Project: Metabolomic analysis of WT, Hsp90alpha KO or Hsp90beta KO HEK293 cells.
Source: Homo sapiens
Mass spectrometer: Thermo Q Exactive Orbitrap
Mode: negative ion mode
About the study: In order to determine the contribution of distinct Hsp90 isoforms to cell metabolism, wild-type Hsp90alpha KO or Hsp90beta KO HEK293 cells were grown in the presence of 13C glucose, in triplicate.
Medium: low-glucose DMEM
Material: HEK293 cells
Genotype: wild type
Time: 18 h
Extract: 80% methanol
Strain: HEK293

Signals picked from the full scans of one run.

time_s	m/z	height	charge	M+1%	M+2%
900	461.958	2.9e4	-	-	-
900	142.026	2.9e4	-	-	-
901	366.991	1.5e5	-	-	-
901	386.043	5.1e4	-	-	-
901	556.927	3.1e4	-	-	-
901	183.041	2.8e4	-	-	-
902	88.012	3.6e4	-	-	-
902	188.056	3.2e4	-	-	-
902	323.146	2.9e4	-	-	-
902	118.970	2.8e4	-	-	-
902	282.958	2.7e4	-	-	-
904	464.968	1.1e5	-	-	-
904	562.948	4.7e4	-	-	-
904	119.030	4.2e4	-	-	-
904	363.071	3.8e4	-	-	-
904	262.057	3.5e4	-	-	-
905	130.042	1.2e5	-	-	-
905	376.023	9.5e4	-	-	-
905	130.061	7.9e4	-	-	-
905	304.061	7.6e4	-	-	-
905	404.053	3.7e4	-	-	-
905	126.936	3.5e4	-	-	-
905	94.981	3.5e4	-	-	-
906	412.882	9.4e4	-	-	-
906	485.199	4.7e4	-	-	-
906	363.981	4.1e4	-	-	-
906	145.092	4.1e4	-	-	-
906	215.092	2.9e4	-	-	-
907	205.035	8.6e4	-	-	-
907	434.864	6.1e4	-	-	-
907	158.127	5.4e4	-	-	-
907	181.062	3.7e4	-	-	-
909	314.905	2.7e5	-	-	-
909	373.013	7.9e4	-	-	-
909	145.103	4.2e4	-	-	-
909	308.057	3.8e4	-	-	-
909	532.841	3.0e4	-	-	-
909	131.046	2.9e4	-	-	-
909	90.011	2.8e4	-	-	-
909	128.032	2.8e4	-	-	-
909	91.031	2.8e4	-	-	-
910	336.887	1.5e5	-	-	-
910	372.009	4.2e4	-	-	-
910	375.019	3.3e4	-	-	-
910	266.060	3.2e4	-	-	-
910	163.004	2.9e4	-	-	-
911	243.075	8.9e4	-	-	-
911	237.125	7.1e4	-	-	-
911	175.025	6.8e4	-	-	-
911	152.072	3.2e4	-	-	-
912	146.095	7.9e4	-	-	-
912	456.847	3.1e4	-	-	-
914	227.101	2.2e5	-	-	-
914	156.925	8.4e4	-	-	-
914	203.057	8.1e4	-	-	-
914	274.887	5.5e4	-	-	-
914	211.134	5.2e4	-	-	-
914	486.950	3.1e4	-	-	-
914	303.087	2.8e4	-	-	-
914	414.858	2.7e4	-	-	-
915	154.928	2.3e5	-	-	-
915	122.025	1.8e5	-	-	-
915	145.104	5.4e4	-	-	-
915	542.047	4.2e4	-	-	-
915	185.091	4.1e4	-	-	-
915	413.139	3.7e4	-	-	-
915	522.014	3.3e4	-	-	-
915	309.105	3.1e4	-	-	-
915	166.054	3.1e4	-	-	-
916	402.056	2.2e5	1	13	-
916	444.069	9.0e4	-	-	-
916	385.016	8.7e4	-	-	-
916	347.060	7.6e4	-	-	-
916	424.038	4.9e4	-	-	-
916	370.021	4.3e4	-	-	-
916	313.186	2.8e4	-	-	-
916	520.064	2.8e4	-	-	-
918	286.068	1.1e5	-	-	-
918	326.061	6.8e4	-	-	-
919	134.943	4.8e4	-	-	-
919	323.016	4.4e4	-	-	-
919	279.022	4.3e4	-	-	-
919	119.039	4.0e4	-	-	-
919	134.036	3.3e4	-	-	-
919	183.066	3.2e4	-	-	-
920	114.936	3.0e4	-	-	-
920	241.060	2.7e4	-	-	-
921	130.061	8.2e4	-	-	-
921	216.981	2.8e4	-	-	-
923	386.033	7.0e4	-	-	-
923	154.026	4.2e4	-	-	-
923	128.072	3.0e4	-	-	-
923	407.037	3.0e4	-	-	-
923	111.045	3.0e4	-	-	-
923	183.041	2.8e4	-	-	-
923	169.098	2.8e4	-	-	-
924	267.962	9.9e4	-	-	-
924	264.952	6.4e4	-	-	-
924	273.002	4.9e4	-	-	-
925	236.931	3.0e4	-	-	-
